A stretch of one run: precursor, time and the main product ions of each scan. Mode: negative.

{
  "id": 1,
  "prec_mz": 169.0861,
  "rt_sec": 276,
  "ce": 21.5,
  "data": [[125.0956, 100], [169.0863, 41], [71.1389, 39], [71.1428, 22], [106.2724, 15], [56.7317, 10], [108.3556, 10], [124.2263, 10], [73.6426, 10], [71.1303, 10]]
}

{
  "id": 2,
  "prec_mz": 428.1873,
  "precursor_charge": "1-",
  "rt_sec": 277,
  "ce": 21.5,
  "data": [[99.9244, 100], [190.1316, 10], [318.2186, 9], [136.1475, 9], [245.2955, 7]]
}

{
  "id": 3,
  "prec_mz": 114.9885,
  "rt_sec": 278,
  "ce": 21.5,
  "data": [[99.9244, 100], [68.9942, 27], [97.9298, 10], [114.9887, 4], [64.9261, 2]]
}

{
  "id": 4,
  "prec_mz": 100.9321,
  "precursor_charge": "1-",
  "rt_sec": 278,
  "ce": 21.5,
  "data": [[100.9321, 100], [70.8532, 3], [70.8574, 2]]
}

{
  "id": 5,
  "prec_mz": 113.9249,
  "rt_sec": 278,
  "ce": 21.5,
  "data": [[113.9249, 100], [68.9942, 77], [69.9976, 63], [97.9298, 12], [79.8713, 2]]
}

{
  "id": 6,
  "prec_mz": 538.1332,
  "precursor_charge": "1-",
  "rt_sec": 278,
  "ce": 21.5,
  "data": [[99.9243, 100], [200.8581, 75], [199.8504, 72], [379.1569, 61], [479.0908, 14], [116.9270, 13], [143.8836, 13], [170.8113, 11], [256.8051, 11], [362.3239, 10], [65.9096, 10]]
}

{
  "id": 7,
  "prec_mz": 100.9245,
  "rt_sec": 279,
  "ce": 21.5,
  "data": [[100.9321, 100], [100.9245, 73], [99.9243, 39], [100.9027, 2]]
}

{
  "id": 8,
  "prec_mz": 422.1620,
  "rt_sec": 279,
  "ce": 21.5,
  "data": [[377.1637, 100], [97.9298, 61], [142.9277, 45], [113.9249, 38], [70.9301, 35], [70.9258, 24], [98.9378, 22], [106.8901, 10], [234.0147, 10], [234.0455, 9], [62.0178, 9]]
}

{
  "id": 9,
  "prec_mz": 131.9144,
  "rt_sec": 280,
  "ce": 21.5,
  "data": [[115.9193, 100], [99.9244, 22], [100.9321, 7]]
}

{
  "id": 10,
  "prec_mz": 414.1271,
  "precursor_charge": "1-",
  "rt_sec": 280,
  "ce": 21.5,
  "data": [[379.1585, 100], [134.8935, 20], [222.0984, 10], [330.0515, 10], [377.4411, 10], [68.9894, 9]]
}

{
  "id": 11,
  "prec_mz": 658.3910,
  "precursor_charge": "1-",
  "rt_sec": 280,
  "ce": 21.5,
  "data": [[379.1583, 100], [99.9251, 3], [308.0663, 3], [227.0354, 3], [70.9362, 2]]
}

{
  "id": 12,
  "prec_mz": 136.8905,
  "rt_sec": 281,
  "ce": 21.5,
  "data": [[136.8905, 100], [93.0332, 12], [93.0443, 10]]
}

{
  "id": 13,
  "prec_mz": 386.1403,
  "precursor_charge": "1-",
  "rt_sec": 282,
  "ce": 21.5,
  "data": [[341.1424, 100], [99.9243, 58], [144.9222, 38], [115.9193, 33], [100.9320, 15], [108.1314, 8], [138.9402, 7], [64.9009, 7]]
}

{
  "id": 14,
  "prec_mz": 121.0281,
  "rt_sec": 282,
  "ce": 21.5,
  "data": [[121.0281, 100], [69.9146, 35], [94.0285, 5], [116.0084, 4]]
}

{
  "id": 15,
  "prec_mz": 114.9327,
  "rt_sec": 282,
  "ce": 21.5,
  "data": [[114.9327, 100], [99.9243, 67], [68.9942, 29], [97.9298, 11]]
}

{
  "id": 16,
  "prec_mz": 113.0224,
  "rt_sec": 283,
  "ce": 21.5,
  "data": [[68.9942, 100], [69.0992, 4]]
}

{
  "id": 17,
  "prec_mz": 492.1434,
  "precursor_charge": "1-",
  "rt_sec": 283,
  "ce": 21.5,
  "data": [[212.9104, 100], [379.1594, 69], [109.0150, 12], [409.8702, 11], [144.9223, 10], [428.2283, 10], [203.2130, 9], [50.0490, 9]]
}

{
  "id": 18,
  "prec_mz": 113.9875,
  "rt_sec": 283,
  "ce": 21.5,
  "data": [[68.9942, 100], [69.9976, 77], [113.9877, 19], [97.9298, 14]]
}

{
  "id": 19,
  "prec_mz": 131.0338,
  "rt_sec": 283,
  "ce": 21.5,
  "data": [[113.9249, 100], [99.9244, 90], [87.0437, 31], [131.0335, 13], [85.0644, 12], [96.0651, 10]]
}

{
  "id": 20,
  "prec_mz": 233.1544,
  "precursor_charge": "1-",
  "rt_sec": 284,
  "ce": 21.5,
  "data": [[233.1543, 100], [83.0488, 2], [147.9993, 2], [188.9413, 2], [167.8366, 2], [154.9081, 2], [69.0926, 2]]
}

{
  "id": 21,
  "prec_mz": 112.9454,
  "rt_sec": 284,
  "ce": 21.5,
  "data": [[68.9942, 100]]
}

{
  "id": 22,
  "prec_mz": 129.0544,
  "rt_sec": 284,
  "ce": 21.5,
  "data": [[69.0844, 100], [69.0886, 76], [85.0278, 13], [99.9242, 11], [115.8977, 8], [64.9037, 7], [52.0786, 6]]
}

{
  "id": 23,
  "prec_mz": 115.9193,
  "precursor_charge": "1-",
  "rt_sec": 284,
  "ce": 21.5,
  "data": [[115.9193, 100], [99.9243, 10]]
}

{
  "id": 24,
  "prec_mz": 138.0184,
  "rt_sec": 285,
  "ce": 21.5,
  "data": [[138.0184, 100], [70.9620, 38], [108.0200, 9], [114.1292, 7]]
}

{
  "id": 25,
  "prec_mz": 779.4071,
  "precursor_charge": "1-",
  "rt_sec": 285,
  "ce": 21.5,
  "data": [[71.1433, 100], [71.1395, 72], [425.1643, 59], [594.7070, 47], [71.1466, 45], [324.4062, 43], [617.8845, 37], [154.6922, 32], [59.5382, 32]]
}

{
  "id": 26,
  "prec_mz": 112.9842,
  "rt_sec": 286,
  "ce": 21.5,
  "data": [[68.9942, 100], [112.9842, 11], [69.2564, 6]]
}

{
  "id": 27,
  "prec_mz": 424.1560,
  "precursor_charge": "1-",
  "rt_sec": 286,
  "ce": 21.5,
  "data": [[379.1584, 100], [99.9243, 69], [144.9223, 43], [115.9194, 41], [100.9322, 19], [116.9270, 4]]
}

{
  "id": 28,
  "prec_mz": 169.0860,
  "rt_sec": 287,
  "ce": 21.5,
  "data": [[125.0959, 100], [169.0863, 38], [71.1426, 25], [71.1387, 17], [71.1459, 12], [71.6266, 11], [132.7038, 8]]
}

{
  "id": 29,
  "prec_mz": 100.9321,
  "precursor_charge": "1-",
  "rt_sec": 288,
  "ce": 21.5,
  "data": [[100.9321, 100], [100.9245, 72], [99.9243, 40], [100.9440, 15], [100.9030, 1]]
}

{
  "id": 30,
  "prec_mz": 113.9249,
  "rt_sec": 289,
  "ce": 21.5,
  "data": [[113.9248, 100], [68.9943, 66], [69.9976, 65], [97.9299, 9], [76.0709, 2]]
}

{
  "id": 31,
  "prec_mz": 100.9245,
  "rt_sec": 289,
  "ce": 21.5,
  "data": [[100.9245, 100], [83.9296, 1], [73.0220, 1]]
}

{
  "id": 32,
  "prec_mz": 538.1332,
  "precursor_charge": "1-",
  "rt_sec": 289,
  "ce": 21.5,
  "data": [[199.8502, 100], [200.8578, 98], [70.0235, 87], [99.9244, 85], [379.1583, 49], [258.9011, 11], [479.0872, 11], [116.9275, 11], [83.8808, 9], [73.9719, 9], [299.0170, 9], [191.1244, 8], [115.9192, 8], [55.9210, 7]]
}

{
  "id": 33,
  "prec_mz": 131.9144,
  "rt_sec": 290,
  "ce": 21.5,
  "data": [[115.9193, 100], [99.9243, 23], [100.9322, 6]]
}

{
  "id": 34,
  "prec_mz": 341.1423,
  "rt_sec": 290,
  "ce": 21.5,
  "data": [[341.1424, 100], [193.9256, 8], [146.9218, 7], [149.9358, 7], [116.9271, 6], [206.8740, 5], [192.9292, 4], [207.8723, 3], [269.2849, 3], [90.9322, 3], [70.9413, 2]]
}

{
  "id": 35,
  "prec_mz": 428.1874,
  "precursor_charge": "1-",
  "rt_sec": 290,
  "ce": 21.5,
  "data": [[99.9244, 100], [294.8710, 9], [191.1576, 9], [371.4083, 8], [101.1236, 7], [139.9435, 7], [144.0297, 7]]
}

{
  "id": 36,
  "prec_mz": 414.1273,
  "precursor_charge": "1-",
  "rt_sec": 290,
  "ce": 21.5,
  "data": [[379.1589, 100], [134.8934, 25], [173.7948, 11], [175.0159, 11], [370.4503, 10], [191.1902, 10], [145.8967, 9], [72.8801, 8]]
}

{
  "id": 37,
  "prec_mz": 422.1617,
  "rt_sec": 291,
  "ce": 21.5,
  "data": [[377.1638, 100], [97.9299, 62], [142.9276, 46], [113.9248, 40], [98.9377, 20], [159.1075, 11], [359.3927, 10]]
}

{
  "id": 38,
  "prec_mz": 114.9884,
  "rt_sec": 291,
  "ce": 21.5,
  "data": [[99.9243, 100], [68.9943, 26], [97.9299, 11], [114.9881, 3], [58.0820, 3], [98.9057, 3]]
}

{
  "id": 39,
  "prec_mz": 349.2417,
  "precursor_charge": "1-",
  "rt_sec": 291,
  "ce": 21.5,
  "data": [[349.2417, 100], [342.3694, 3], [50.0800, 3], [72.8878, 3]]
}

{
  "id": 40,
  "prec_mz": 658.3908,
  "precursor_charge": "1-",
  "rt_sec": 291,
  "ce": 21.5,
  "data": [[379.1583, 100], [440.6814, 2], [111.9594, 2], [122.9066, 2]]
}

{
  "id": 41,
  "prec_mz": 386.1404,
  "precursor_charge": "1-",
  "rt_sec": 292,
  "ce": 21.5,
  "data": [[341.1428, 100], [99.9244, 67], [115.9193, 38], [144.9223, 36], [100.9321, 15], [86.0072, 7]]
}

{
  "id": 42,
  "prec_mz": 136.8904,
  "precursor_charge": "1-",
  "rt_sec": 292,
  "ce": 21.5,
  "data": [[136.8905, 100], [93.0329, 11], [107.0527, 3]]
}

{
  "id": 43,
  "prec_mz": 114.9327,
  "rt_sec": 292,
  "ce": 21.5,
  "data": [[114.9327, 100], [99.9243, 80], [68.9942, 30], [97.9298, 9], [100.8645, 2]]
}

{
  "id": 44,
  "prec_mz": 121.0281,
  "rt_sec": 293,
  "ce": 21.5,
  "data": [[121.0282, 100], [53.0239, 3], [108.9060, 3]]
}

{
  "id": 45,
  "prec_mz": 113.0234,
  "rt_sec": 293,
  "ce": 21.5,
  "data": [[68.9942, 100]]
}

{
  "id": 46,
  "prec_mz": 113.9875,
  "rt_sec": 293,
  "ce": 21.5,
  "data": [[68.9942, 100], [69.9976, 92], [113.9876, 19], [97.9297, 18], [87.0291, 2]]
}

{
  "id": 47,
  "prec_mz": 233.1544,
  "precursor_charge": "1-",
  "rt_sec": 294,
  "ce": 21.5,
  "data": [[233.1544, 100], [70.1382, 17], [164.6052, 2], [142.3640, 2], [91.8424, 2], [195.1728, 2], [129.5174, 2]]
}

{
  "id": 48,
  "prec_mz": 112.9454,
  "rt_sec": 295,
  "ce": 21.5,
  "data": [[68.9942, 100]]
}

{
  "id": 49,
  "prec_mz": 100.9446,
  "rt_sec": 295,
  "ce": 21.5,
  "data": [[100.9444, 100], [79.9854, 3]]
}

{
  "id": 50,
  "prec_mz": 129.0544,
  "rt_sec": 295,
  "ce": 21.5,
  "data": [[99.9243, 100], [85.0278, 99], [129.0549, 67], [84.0332, 50]]
}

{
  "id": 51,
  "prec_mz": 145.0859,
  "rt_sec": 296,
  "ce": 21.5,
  "data": [[115.9193, 100], [100.9321, 56], [116.9194, 10], [99.9243, 7], [101.9323, 5], [116.9271, 5], [83.0488, 2]]
}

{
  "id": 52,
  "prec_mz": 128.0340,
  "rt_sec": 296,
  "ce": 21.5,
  "data": [[70.0088, 100], [128.0336, 44], [72.2084, 9], [51.5319, 8]]
}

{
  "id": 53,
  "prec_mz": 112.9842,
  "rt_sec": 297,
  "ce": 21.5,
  "data": [[68.9942, 100], [112.9842, 10]]
}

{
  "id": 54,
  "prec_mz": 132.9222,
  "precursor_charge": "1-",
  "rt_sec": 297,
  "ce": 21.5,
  "data": [[115.9193, 100], [132.9221, 22], [100.9321, 6], [116.9194, 5]]
}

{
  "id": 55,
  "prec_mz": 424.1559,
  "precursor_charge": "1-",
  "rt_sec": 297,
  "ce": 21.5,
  "data": [[379.1583, 100], [99.9243, 72], [144.9223, 49], [115.9193, 41], [100.9322, 21], [116.9271, 5], [393.1390, 2]]
}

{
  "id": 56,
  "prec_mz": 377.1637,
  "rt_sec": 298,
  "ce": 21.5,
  "data": [[377.1638, 100], [69.1002, 67], [97.9298, 7], [114.9331, 7], [251.1362, 4], [249.0149, 4], [300.8802, 3], [106.1303, 3]]
}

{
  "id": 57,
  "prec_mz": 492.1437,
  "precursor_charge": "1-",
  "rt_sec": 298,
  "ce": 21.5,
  "data": [[212.9104, 100], [379.1590, 88], [95.0384, 12], [220.0740, 12]]
}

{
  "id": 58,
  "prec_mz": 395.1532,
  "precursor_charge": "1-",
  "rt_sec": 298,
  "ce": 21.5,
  "data": [[395.1533, 100], [363.1626, 38], [115.9192, 33], [94.9783, 9], [250.1009, 8], [53.0439, 8]]
}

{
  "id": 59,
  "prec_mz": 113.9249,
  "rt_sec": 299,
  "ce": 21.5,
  "data": [[113.9249, 100], [68.9942, 75], [69.9976, 66], [97.9298, 12], [53.9789, 2], [63.9117, 2]]
}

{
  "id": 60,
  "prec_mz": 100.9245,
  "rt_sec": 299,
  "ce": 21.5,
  "data": [[100.9245, 100], [83.9296, 1], [58.9096, 1], [57.9296, 1]]
}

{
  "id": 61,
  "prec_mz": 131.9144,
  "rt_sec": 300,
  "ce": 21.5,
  "data": [[115.9193, 100], [69.0222, 30], [99.9244, 25], [69.0181, 9], [100.9322, 6]]
}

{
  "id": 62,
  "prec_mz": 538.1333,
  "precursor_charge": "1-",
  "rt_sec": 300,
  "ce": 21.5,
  "data": [[99.9242, 100], [200.8583, 87], [70.0243, 87], [199.8504, 82], [379.1577, 53], [189.0848, 9], [241.0156, 9], [156.9595, 8], [52.8965, 7], [341.3205, 7]]
}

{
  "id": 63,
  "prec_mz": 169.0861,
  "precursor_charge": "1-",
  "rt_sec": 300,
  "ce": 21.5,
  "data": [[125.0958, 100], [169.0857, 29], [125.0593, 7], [70.9451, 6]]
}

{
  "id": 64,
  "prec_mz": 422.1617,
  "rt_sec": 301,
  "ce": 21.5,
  "data": [[377.1628, 100], [97.9299, 56], [113.9248, 44], [142.9277, 36], [98.9377, 15], [100.9386, 15], [209.1337, 14], [93.9956, 12]]
}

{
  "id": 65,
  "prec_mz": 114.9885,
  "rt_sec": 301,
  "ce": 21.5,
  "data": [[99.9243, 100], [68.9942, 19], [97.9300, 8]]
}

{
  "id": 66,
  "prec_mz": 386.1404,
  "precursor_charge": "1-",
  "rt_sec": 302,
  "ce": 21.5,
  "data": [[341.1427, 100], [99.9241, 52], [144.9223, 46], [115.9192, 45], [100.9323, 19], [117.8714, 10], [325.1316, 9], [102.9275, 9]]
}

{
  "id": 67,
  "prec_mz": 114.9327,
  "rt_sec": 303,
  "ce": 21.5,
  "data": [[114.9327, 100], [99.9243, 78], [68.9942, 18], [97.9299, 7], [71.0488, 2]]
}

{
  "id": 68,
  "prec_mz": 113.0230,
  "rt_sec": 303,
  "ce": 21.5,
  "data": [[68.9942, 100]]
}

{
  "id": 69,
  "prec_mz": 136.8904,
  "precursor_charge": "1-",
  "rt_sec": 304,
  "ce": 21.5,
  "data": [[136.8904, 100], [93.0330, 11], [93.0445, 8], [61.9272, 4], [119.9602, 4]]
}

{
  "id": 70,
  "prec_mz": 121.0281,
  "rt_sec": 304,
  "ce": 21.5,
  "data": [[121.0281, 100], [70.9625, 20], [118.8844, 4]]
}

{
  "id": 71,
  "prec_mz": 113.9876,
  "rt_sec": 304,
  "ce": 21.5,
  "data": [[68.9942, 100], [69.9976, 81], [97.9298, 27], [71.0307, 23], [113.9876, 18], [55.9957, 4], [59.0486, 4]]
}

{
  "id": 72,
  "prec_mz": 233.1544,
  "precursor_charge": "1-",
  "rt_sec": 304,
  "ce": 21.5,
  "data": [[233.1544, 100], [54.0125, 2], [214.9613, 2], [68.8785, 2]]
}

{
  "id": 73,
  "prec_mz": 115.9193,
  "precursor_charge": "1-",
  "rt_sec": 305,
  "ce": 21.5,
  "data": [[115.9193, 100], [99.9243, 10]]
}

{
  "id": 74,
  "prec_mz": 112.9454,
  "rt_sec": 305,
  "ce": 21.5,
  "data": [[68.9942, 100]]
}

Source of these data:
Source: Solanum lycopersicum
Acquired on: Thermo Q Exactive Plus Orbitrap
Study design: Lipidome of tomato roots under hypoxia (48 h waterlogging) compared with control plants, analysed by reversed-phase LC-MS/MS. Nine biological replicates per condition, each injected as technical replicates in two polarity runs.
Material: roots
Strain: Moneymaker
Method: C30 reversed phase, negative mode
Extract: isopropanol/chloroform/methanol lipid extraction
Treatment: hypoxia (48 h waterlogging)
Study: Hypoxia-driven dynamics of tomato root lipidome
